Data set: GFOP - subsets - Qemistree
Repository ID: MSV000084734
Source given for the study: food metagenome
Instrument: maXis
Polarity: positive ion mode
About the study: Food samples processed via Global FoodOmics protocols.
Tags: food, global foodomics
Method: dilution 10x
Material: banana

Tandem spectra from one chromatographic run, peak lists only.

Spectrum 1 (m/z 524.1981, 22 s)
{119.049 (5) 121.064 (1) 123.044 (10) 127.039 (1) 136.076 (71) 137.080 (7) 145.049 (1) 147.044 (11) 148.048 (2) 152.071 (7) 165.055 (95) 166.058 (9) 180.054 (1) 182.081 (100) 183.084 (13) 184.088 (1) 365.106 (1)}

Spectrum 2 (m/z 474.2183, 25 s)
{85.029 (1) 86.097 (34) 87.100 (2) 127.039 (3) 132.102 (100) 133.105 (10) 145.049 (2)}

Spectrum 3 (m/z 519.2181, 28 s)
{160.075 (100) 161.078 (12) 177.102 (11) 178.106 (2)}

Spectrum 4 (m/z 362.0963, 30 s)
{85.028 (21) 97.028 (8) 109.029 (6) 115.039 (10) 127.038 (40) 145.048 (21) 160.076 (12) 161.028 (13) 163.072 (7) 167.027 (6) 177.006 (7) 185.041 (22) 189.012 (6) 191.044 (8) 200.043 (9) 203.052 (100) 219.018 (9) 279.040 (7)}

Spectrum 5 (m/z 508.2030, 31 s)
{103.056 (1) 120.081 (78) 121.084 (10) 131.050 (3) 132.053 (1) 149.059 (7) 166.086 (100) 167.089 (13)}

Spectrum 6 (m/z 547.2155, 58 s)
{118.068 (1) 132.081 (3) 144.082 (3) 146.061 (7) 159.089 (4) 188.070 (100) 189.074 (15) 190.076 (2) 205.097 (26) 206.102 (5)}

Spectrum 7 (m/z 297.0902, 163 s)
{146.059 (9) 149.007 (13) 162.036 (11) 178.030 (9) 179.041 (7) 188.016 (5) 190.032 (39) 206.026 (56) 207.034 (100) 208.037 (17) 209.040 (5) 234.023 (24)}

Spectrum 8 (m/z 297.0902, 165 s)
{146.061 (6) 149.006 (11) 160.026 (5) 162.039 (12) 178.035 (10) 179.004 (11) 188.014 (6) 190.031 (50) 206.026 (60) 207.034 (100) 208.032 (10) 222.022 (10) 234.023 (57) 235.022 (5) 236.069 (7)}

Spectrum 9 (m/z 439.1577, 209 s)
{437.236 (100) 439.157 (28)}

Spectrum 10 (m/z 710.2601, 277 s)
{149.063 (5) 165.092 (6) 177.055 (16) 179.050 (26) 181.088 (11) 193.087 (100) 194.090 (8) 209.079 (37) 210.085 (7) 223.040 (6) 233.060 (7) 308.090 (37)}

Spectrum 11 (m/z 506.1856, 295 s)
{118.041 (5) 124.052 (5) 133.065 (12) 150.065 (4) 151.075 (4) 161.058 (8) 165.090 (11) 167.069 (15) 191.071 (21) 192.076 (7) 193.086 (100) 194.089 (13) 312.090 (9) 316.130 (4) 353.140 (41) 354.145 (11) 385.165 (15) 386.169 (5)}

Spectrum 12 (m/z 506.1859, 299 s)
{118.041 (6) 124.052 (3) 133.065 (11) 150.068 (5) 158.029 (3) 161.057 (6) 165.090 (14) 167.071 (17) 191.069 (27) 192.075 (6) 193.085 (100) 194.090 (17) 195.097 (3) 312.087 (8) 316.131 (4) 353.139 (27) 354.142 (10) 385.167 (6)}

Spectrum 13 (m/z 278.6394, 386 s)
{86.097 (17) 104.110 (10) 118.922 (8) 125.000 (61) 128.986 (9) 131.000 (10) 149.014 (13) 154.939 (12) 162.941 (9) 166.062 (9) 172.953 (14) 181.023 (11) 184.074 (100) 190.963 (16) 198.970 (23) 216.977 (16) 228.977 (9) 240.100 (19)}

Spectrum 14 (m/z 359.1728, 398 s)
{131.003 (31) 147.031 (18) 149.012 (50) 156.036 (100) 158.997 (12) 167.022 (32) 177.008 (15) 189.008 (12) 191.022 (11) 228.054 (10) 237.060 (23) 261.026 (9) 278.146 (22) 293.051 (12) 311.065 (26) 337.206 (31) 338.211 (10) 359.174 (13)}

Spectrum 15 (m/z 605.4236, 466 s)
{125.002 (5) 184.074 (100) 185.076 (5) 335.190 (5) 391.215 (4) 605.424 (93)}

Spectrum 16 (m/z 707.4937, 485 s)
{133.086 (3) 365.106 (4) 707.494 (100)}

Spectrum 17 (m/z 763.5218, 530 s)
{184.073 (50) 185.072 (5) 365.107 (11) 577.525 (4) 760.580 (4) 763.522 (100)}

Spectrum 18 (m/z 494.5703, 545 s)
{203.055 (4) 494.569 (100)}

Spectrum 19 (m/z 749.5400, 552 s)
{184.072 (5) 365.107 (2) 507.401 (2) 605.552 (2) 749.543 (100)}

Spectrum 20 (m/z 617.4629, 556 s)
{291.938 (1) 329.967 (1) 331.958 (2) 349.961 (1) 351.957 (1) 393.971 (1) 413.986 (2) 415.977 (2) 455.996 (2) 475.999 (3) 477.987 (5) 489.358 (3) 490.366 (1) 494.011 (1) 540.010 (16) 558.019 (6) 615.369 (2) 617.462 (100)}

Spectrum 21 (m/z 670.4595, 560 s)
{155.008 (4) 573.491 (5) 575.510 (10) 576.513 (6) 667.409 (5) 670.456 (100)}

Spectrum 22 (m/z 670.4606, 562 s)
{365.101 (6) 575.507 (15) 576.501 (9) 667.397 (8) 670.459 (100)}

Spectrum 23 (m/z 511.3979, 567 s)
{508.488 (1) 508.585 (20) 509.586 (10) 511.400 (100)}

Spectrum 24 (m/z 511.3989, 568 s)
{508.582 (38) 509.586 (25) 511.400 (100)}

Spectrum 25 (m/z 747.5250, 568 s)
{148.997 (5) 184.075 (7) 261.225 (4) 309.241 (9) 335.259 (5) 339.293 (3) 365.102 (6) 577.518 (4) 587.470 (3) 603.539 (16) 604.525 (5) 605.553 (15) 745.424 (5) 747.526 (100)}

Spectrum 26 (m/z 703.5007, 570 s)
{113.101 (2) 155.010 (2) 183.046 (2) 184.074 (10) 245.228 (2) 313.270 (2) 337.280 (2) 365.106 (7) 575.505 (26) 576.507 (8) 603.536 (7) 604.530 (3) 699.985 (12) 700.482 (11) 700.988 (5) 703.501 (100)}

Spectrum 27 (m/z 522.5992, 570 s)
{520.585 (5) 522.598 (100)}

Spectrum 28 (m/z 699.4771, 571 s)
{184.074 (8) 239.241 (4) 263.239 (4) 313.272 (8) 337.272 (9) 365.108 (8) 573.489 (9) 575.507 (35) 576.505 (18) 599.503 (12) 601.516 (8) 602.534 (4) 603.536 (8) 697.473 (4) 699.478 (100)}

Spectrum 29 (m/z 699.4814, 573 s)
{109.103 (3) 148.998 (5) 155.011 (5) 183.043 (5) 184.069 (5) 313.280 (5) 337.278 (4) 365.106 (5) 573.492 (13) 574.495 (4) 575.507 (34) 576.508 (13) 577.536 (4) 599.506 (7) 601.519 (6) 603.536 (9) 697.481 (4) 699.479 (100)}

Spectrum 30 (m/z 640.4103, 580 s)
{475.286 (4) 519.363 (5) 599.428 (5) 617.416 (7) 617.908 (5) 640.409 (100)}

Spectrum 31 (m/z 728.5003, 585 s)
{184.075 (5) 263.239 (3) 339.291 (2) 365.104 (4) 599.504 (2) 600.504 (2) 601.526 (6) 602.534 (4) 627.532 (2) 725.493 (3) 728.498 (100)}

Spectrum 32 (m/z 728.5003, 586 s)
{184.072 (4) 331.210 (2) 337.106 (4) 365.104 (2) 599.503 (3) 600.515 (3) 601.519 (7) 602.534 (4) 728.499 (100)}

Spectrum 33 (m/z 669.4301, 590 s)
{337.276 (4) 575.504 (11) 646.429 (7) 646.941 (3) 647.413 (4) 667.410 (13) 669.430 (100)}

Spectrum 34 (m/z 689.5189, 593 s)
{545.458 (4) 546.456 (2) 689.519 (100)}

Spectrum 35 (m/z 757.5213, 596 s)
{184.073 (49) 185.076 (3) 575.511 (2) 755.452 (7) 757.519 (100)}

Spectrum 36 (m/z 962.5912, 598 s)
{681.347 (7) 682.347 (2) 683.361 (6) 684.361 (2) 799.548 (2) 962.593 (100)}

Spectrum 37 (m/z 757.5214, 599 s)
{125.000 (2) 184.074 (79) 185.078 (7) 365.106 (3) 575.499 (3) 755.461 (11) 757.522 (100)}

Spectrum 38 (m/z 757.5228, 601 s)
{184.073 (100) 185.078 (4) 365.104 (4) 429.375 (3) 575.497 (2) 576.507 (2) 755.455 (10) 757.519 (58)}

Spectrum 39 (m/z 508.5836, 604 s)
{203.050 (4) 366.108 (5) 508.582 (100)}

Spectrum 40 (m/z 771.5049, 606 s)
{115.076 (4) 184.072 (41) 365.109 (6) 389.259 (4) 493.279 (10) 505.329 (5) 519.293 (9) 621.425 (3) 627.535 (3) 771.506 (100)}

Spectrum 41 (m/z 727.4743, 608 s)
{109.100 (2) 148.997 (3) 184.073 (4) 285.245 (2) 309.243 (8) 310.245 (3) 313.277 (11) 314.271 (2) 337.277 (4) 365.106 (3) 417.253 (2) 547.475 (7) 599.510 (5) 601.523 (5) 704.489 (3) 704.970 (2) 724.497 (3) 727.474 (100)}

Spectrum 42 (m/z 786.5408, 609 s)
{86.096 (1) 124.999 (1) 184.074 (100) 185.077 (5) 365.109 (1) 786.541 (42)}

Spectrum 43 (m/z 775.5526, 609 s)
{117.092 (17) 157.105 (11) 175.131 (6) 184.074 (100) 185.078 (12) 186.125 (9) 335.256 (5) 389.253 (14) 429.283 (5) 447.297 (12) 505.341 (10) 561.370 (5) 563.373 (11) 619.402 (5) 621.423 (8) 622.423 (6) 679.459 (13) 737.509 (10)}

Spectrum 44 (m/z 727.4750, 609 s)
{149.000 (4) 184.076 (5) 239.237 (3) 309.244 (32) 310.249 (7) 313.274 (31) 314.281 (7) 365.113 (3) 547.477 (11) 548.478 (6) 598.495 (2) 599.506 (5) 601.520 (6) 602.523 (4) 704.468 (4) 704.969 (3) 724.495 (3) 727.472 (100)}

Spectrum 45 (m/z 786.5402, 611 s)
{86.098 (1) 125.001 (1) 184.074 (100) 185.077 (7) 335.258 (1) 786.543 (29)}

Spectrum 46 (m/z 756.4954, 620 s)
{87.045 (2) 184.074 (24) 261.220 (2) 313.271 (2) 335.260 (3) 365.100 (2) 455.222 (2) 575.503 (2) 733.483 (4) 733.996 (2) 734.497 (2) 756.495 (100)}

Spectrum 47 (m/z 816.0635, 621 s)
{124.999 (2) 184.074 (57) 185.075 (3) 365.106 (1) 447.293 (2) 506.351 (1) 533.279 (1) 631.565 (1) 679.466 (2) 737.503 (1) 813.450 (1) 813.515 (9) 814.362 (1) 814.547 (12) 816.062 (100)}

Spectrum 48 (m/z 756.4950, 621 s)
{184.075 (38) 365.105 (4) 417.251 (3) 424.218 (4) 575.505 (4) 733.496 (3) 734.003 (2) 756.491 (100)}

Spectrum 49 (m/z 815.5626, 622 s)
{117.093 (1) 175.129 (1) 184.074 (49) 185.075 (4) 365.107 (2) 389.250 (1) 447.294 (1) 563.381 (1) 621.415 (1) 679.468 (2) 795.558 (1) 813.538 (1) 813.709 (1) 814.051 (1) 815.561 (100)}

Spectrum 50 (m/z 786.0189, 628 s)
{124.999 (2) 184.018 (1) 184.074 (100) 185.077 (4) 365.113 (1) 762.515 (3) 763.012 (2) 786.016 (46)}

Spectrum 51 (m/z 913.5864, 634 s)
{305.984 (6) 311.257 (8) 339.287 (7) 575.501 (5) 657.361 (6) 743.621 (8) 744.609 (5) 910.525 (5) 913.588 (100)}

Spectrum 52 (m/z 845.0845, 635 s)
{117.093 (1) 184.078 (1) 186.122 (1) 280.268 (1) 365.110 (2) 447.296 (2) 505.336 (1) 563.379 (1) 843.520 (6) 843.575 (11) 845.084 (100)}

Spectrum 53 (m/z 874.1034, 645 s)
{117.089 (2) 157.104 (2) 175.134 (2) 186.127 (1) 277.217 (2) 365.104 (4) 389.246 (1) 447.294 (2) 505.325 (1) 621.421 (3) 679.465 (1) 737.508 (2) 872.588 (11) 874.105 (100)}

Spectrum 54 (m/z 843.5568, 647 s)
{200.123 (3) 298.275 (1) 417.250 (1) 475.290 (2) 534.334 (1) 591.368 (2) 649.418 (2) 650.432 (1) 707.476 (1) 765.493 (1) 820.559 (2) 821.548 (1) 823.539 (1) 841.086 (1) 843.557 (100)}

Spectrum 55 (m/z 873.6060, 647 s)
{157.103 (1) 186.121 (1) 365.104 (4) 389.248 (1) 447.285 (1) 505.343 (1) 563.382 (2) 622.419 (1) 679.454 (2) 873.602 (100)}

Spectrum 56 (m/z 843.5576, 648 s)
{87.045 (2) 184.073 (1) 298.278 (1) 365.102 (1) 417.250 (2) 475.286 (2) 476.284 (1) 533.327 (2) 591.372 (2) 592.373 (1) 649.405 (1) 707.450 (2) 765.494 (1) 820.552 (2) 821.051 (2) 823.533 (1) 841.074 (1) 843.557 (100)}

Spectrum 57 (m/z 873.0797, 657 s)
{200.123 (3) 365.102 (4) 417.241 (3) 475.288 (2) 533.335 (3) 591.372 (4) 649.410 (3) 707.459 (3) 765.485 (1) 823.541 (1) 849.566 (3) 850.073 (1) 850.570 (1) 870.123 (2) 870.587 (2) 873.079 (100)}

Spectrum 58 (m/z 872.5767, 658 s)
{81.033 (1) 87.045 (3) 365.104 (3) 417.249 (2) 475.289 (3) 533.333 (1) 591.374 (3) 649.417 (2) 707.457 (2) 708.468 (1) 765.502 (2) 823.535 (2) 849.583 (2) 850.090 (2) 850.576 (2) 870.098 (1) 870.607 (2) 872.576 (100)}

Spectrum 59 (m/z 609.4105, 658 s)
{310.313 (4) 365.105 (3) 607.521 (3) 609.414 (100)}

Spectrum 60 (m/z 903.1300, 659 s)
{175.134 (2) 186.124 (3) 233.172 (2) 505.339 (2) 563.372 (2) 621.418 (2) 679.464 (3) 736.487 (2) 737.501 (3) 795.544 (2) 873.081 (2) 901.610 (7) 903.127 (100)}

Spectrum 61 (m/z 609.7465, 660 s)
{327.349 (4) 365.106 (3) 505.350 (4) 564.551 (4) 607.425 (4) 607.536 (4) 609.747 (100)}

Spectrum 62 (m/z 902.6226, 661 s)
{157.104 (3) 175.135 (2) 447.294 (2) 505.342 (2) 563.382 (2) 621.418 (2) 622.419 (2) 736.493 (2) 795.538 (2) 902.624 (100)}

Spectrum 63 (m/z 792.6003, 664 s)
{184.072 (7) 789.532 (1) 789.613 (1) 792.598 (100)}

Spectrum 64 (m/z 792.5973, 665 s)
{184.074 (33) 365.118 (4) 792.598 (100)}

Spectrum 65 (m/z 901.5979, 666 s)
{115.078 (2) 157.121 (2) 200.124 (1) 417.243 (2) 475.292 (3) 533.333 (3) 591.371 (3) 649.419 (2) 707.458 (3) 708.465 (1) 765.492 (1) 766.507 (1) 815.036 (1) 823.529 (2) 879.096 (1) 879.593 (2) 899.622 (1) 901.599 (100)}

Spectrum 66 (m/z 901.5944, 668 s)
{81.034 (2) 87.045 (3) 157.122 (1) 533.330 (3) 591.362 (2) 592.378 (1) 649.412 (3) 650.411 (1) 707.459 (2) 708.479 (1) 765.510 (1) 823.538 (1) 879.103 (1) 881.591 (1) 882.593 (2) 899.121 (2) 899.603 (2) 901.599 (100)}

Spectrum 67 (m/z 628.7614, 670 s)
{365.104 (8) 448.289 (4) 625.313 (5) 625.391 (5) 628.761 (100)}

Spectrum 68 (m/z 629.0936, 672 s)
{175.132 (2) 467.306 (2) 496.332 (2) 585.528 (2) 626.301 (2) 629.096 (100)}

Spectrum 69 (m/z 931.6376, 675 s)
{186.127 (2) 365.102 (3) 563.376 (2) 679.467 (2) 928.643 (2) 931.641 (100)}

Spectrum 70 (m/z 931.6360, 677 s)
{157.123 (2) 200.123 (2) 365.106 (4) 475.278 (2) 505.343 (2) 533.331 (3) 649.421 (2) 707.460 (1) 765.485 (2) 823.548 (2) 928.653 (2) 929.156 (2) 931.633 (100)}

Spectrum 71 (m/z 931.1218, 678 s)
{157.121 (1) 229.145 (1) 311.303 (2) 417.240 (1) 475.288 (3) 533.336 (2) 591.368 (2) 621.416 (1) 649.411 (2) 707.464 (2) 765.499 (2) 823.534 (1) 844.058 (1) 908.109 (1) 928.129 (2) 928.639 (2) 929.157 (2) 931.122 (100)}

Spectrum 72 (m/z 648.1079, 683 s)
{365.099 (5) 648.104 (100)}

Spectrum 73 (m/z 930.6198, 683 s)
{311.297 (3) 365.107 (4) 707.478 (3) 930.618 (100)}

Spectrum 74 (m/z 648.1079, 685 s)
{380.754 (3) 505.338 (3) 646.429 (3) 648.107 (100)}
